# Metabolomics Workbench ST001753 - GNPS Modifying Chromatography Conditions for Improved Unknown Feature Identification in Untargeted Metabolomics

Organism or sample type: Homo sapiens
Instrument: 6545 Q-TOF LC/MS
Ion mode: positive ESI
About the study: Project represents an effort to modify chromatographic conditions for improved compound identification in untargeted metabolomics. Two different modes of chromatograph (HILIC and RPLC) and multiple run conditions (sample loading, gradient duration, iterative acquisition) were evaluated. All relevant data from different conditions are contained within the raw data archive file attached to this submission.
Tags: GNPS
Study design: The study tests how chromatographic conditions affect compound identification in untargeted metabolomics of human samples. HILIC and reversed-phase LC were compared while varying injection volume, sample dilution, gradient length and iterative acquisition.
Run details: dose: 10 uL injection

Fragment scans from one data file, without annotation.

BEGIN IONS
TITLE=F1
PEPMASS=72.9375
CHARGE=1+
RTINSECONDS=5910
41.0392 18
43.0180 16
44.0145 4
44.0497 9
45.0340 21
46.0646 4
55.9349 100
56.0496 7
58.0251 4
72.9372 76
END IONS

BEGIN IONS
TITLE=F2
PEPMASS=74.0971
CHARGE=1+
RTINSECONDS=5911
42.0337 2
44.0498 35
45.0571 3
46.0657 100
74.0964 15
END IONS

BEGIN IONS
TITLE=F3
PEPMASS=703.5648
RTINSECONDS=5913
55.0543 1
81.0712 1
109.0999 1
137.0971 1
161.1302 1
184.0752 1
235.1290 1
335.2190 13
336.2230 1
635.7590 1
703.5624 100
END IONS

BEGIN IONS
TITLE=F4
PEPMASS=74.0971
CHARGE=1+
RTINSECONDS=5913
44.0498 40
45.0345 1
45.0577 5
46.0655 100
56.9345 1
74.0965 17
END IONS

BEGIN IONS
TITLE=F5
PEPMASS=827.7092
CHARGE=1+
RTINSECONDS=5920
109.1009 4
163.1502 4
243.2076 4
261.2211 14
545.4529 9
549.4861 23
550.4867 6
571.4722 13
572.4819 5
573.4885 5
599.5045 18
809.6988 8
810.6884 4
827.7098 100
END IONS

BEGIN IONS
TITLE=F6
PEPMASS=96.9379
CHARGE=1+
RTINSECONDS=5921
55.9449 100
67.0545 72
67.0901 5
77.0397 22
END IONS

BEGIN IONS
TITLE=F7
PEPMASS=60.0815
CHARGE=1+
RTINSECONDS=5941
42.0343 2
43.0187 8
43.0286 3
44.0502 100
45.0577 23
60.0809 17
END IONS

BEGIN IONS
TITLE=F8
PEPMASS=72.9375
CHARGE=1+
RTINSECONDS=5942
41.0383 5
42.0345 4
43.0174 3
43.0348 2
44.0504 18
44.9980 6
45.0338 4
55.9348 75
55.9673 1
56.0492 6
72.9369 100
END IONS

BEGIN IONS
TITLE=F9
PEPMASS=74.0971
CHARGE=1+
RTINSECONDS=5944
44.0500 33
45.0578 5
46.0655 100
56.9351 1
74.0965 20
END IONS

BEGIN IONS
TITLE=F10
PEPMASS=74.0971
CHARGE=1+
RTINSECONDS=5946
40.0263 1
44.0500 30
45.0576 2
46.0654 100
74.0966 15
END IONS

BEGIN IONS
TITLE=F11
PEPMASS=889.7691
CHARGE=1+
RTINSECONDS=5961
261.2202 10
262.2227 6
572.4769 7
573.4843 5
574.4883 14
575.5015 7
576.5073 13
597.4881 9
598.4907 14
599.4994 6
600.5085 8
836.7172 8
854.7299 100
855.7308 13
END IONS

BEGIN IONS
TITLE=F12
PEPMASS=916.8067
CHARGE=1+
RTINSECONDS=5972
46.0656 100
261.2224 2
453.3692 1
573.4836 3
575.4996 3
597.4863 4
599.5020 3
603.5326 2
617.4700 1
835.7261 2
853.7266 10
854.7246 4
881.7489 4
916.8116 20
END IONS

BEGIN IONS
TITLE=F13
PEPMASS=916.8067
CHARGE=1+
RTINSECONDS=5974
46.0655 100
47.0623 2
81.0679 1
243.2047 2
261.2217 4
571.4661 2
575.4988 2
597.4807 3
603.5258 1
615.4770 1
853.7212 9
854.7342 3
881.7491 3
916.8124 25
END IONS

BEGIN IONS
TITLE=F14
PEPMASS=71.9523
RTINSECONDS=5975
42.0333 21
44.0496 58
44.1327 3
55.9341 38
55.9558 10
55.9744 5
56.0483 3
57.0571 10
59.9245 1
71.9512 100
END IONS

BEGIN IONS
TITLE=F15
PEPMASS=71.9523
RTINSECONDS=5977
40.4624 3
42.0344 11
43.0541 10
44.0494 28
48.4371 3
53.9387 3
55.0558 1
55.9347 9
55.9571 12
56.0473 8
56.9344 9
57.0576 5
70.0654 7
71.9516 100
END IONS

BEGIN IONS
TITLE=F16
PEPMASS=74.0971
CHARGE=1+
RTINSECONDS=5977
44.0500 39
45.0573 6
46.0656 100
58.0650 1
74.0971 23
END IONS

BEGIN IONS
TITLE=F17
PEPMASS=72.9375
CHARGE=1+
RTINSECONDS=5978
41.0385 3
42.0335 8
43.0175 4
43.1357 1
44.0494 8
45.0337 30
45.2225 1
55.0540 7
55.9348 83
56.0246 1
57.0327 6
57.0572 4
58.0420 3
72.9372 100
END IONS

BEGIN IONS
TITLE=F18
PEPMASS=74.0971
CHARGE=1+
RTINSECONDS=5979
44.0502 40
45.0583 3
46.0654 100
56.9347 1
58.0653 2
74.0969 23
END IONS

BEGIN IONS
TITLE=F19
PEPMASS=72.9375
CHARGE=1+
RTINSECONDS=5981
43.0175 2
44.0129 6
44.0501 5
45.0332 19
46.0661 2
55.9346 84
58.0419 4
61.6680 2
72.9374 100
END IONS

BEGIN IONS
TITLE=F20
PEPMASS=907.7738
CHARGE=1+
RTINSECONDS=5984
81.0704 1
184.0742 1
611.4676 1
625.5183 2
907.7706 100
END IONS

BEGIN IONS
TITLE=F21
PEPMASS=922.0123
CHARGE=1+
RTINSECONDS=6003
96.0876 1
677.9767 1
922.0087 100
END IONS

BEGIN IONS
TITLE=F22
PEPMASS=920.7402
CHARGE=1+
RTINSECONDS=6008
81.0697 1
88.0745 1
109.0998 1
261.2178 1
602.5049 1
824.5699 1
825.6162 1
920.7358 100
END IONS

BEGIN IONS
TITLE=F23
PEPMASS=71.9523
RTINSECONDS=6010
40.0664 1
42.0343 19
44.0498 22
55.9579 7
57.0562 13
57.0793 1
70.0638 12
71.9521 100
END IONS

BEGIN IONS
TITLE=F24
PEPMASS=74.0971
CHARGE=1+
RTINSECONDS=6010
44.0500 32
45.0580 4
46.0655 100
58.0662 1
74.0964 15
END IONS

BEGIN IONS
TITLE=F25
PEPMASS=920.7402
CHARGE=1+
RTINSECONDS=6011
81.0698 1
123.1145 1
367.6660 1
548.4589 1
577.5155 1
589.4709 1
624.5024 1
638.4803 1
640.4968 1
920.7371 100
END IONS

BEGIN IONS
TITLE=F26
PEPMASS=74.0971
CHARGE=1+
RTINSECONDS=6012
44.0499 31
45.0571 2
46.0655 100
74.0963 17
END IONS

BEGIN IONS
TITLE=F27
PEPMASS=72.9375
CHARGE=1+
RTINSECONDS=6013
42.0335 2
43.0197 3
43.0376 3
44.0147 5
44.0502 6
45.0338 22
55.9348 97
72.9373 100
END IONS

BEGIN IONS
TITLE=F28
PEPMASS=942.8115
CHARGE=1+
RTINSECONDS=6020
46.0655 100
74.0964 2
261.2180 1
350.2152 1
458.2169 1
523.4474 1
541.4682 1
597.4859 2
599.5081 2
601.5177 1
879.7380 15
880.7385 4
924.7863 2
942.8051 20
END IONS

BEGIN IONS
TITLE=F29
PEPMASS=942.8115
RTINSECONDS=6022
46.0655 100
259.2048 2
261.2212 1
265.2494 1
577.5247 2
597.4872 4
599.4994 2
601.5182 3
603.5389 1
790.7726 1
879.7407 10
880.7405 2
924.8069 1
942.8100 27
END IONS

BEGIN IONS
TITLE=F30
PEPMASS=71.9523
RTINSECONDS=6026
40.3012 2
40.3321 1
41.0386 5
42.0351 3
43.0405 5
44.0512 7
44.1185 1
45.0151 6
55.9342 10
55.9572 24
70.0644 14
71.9513 100
END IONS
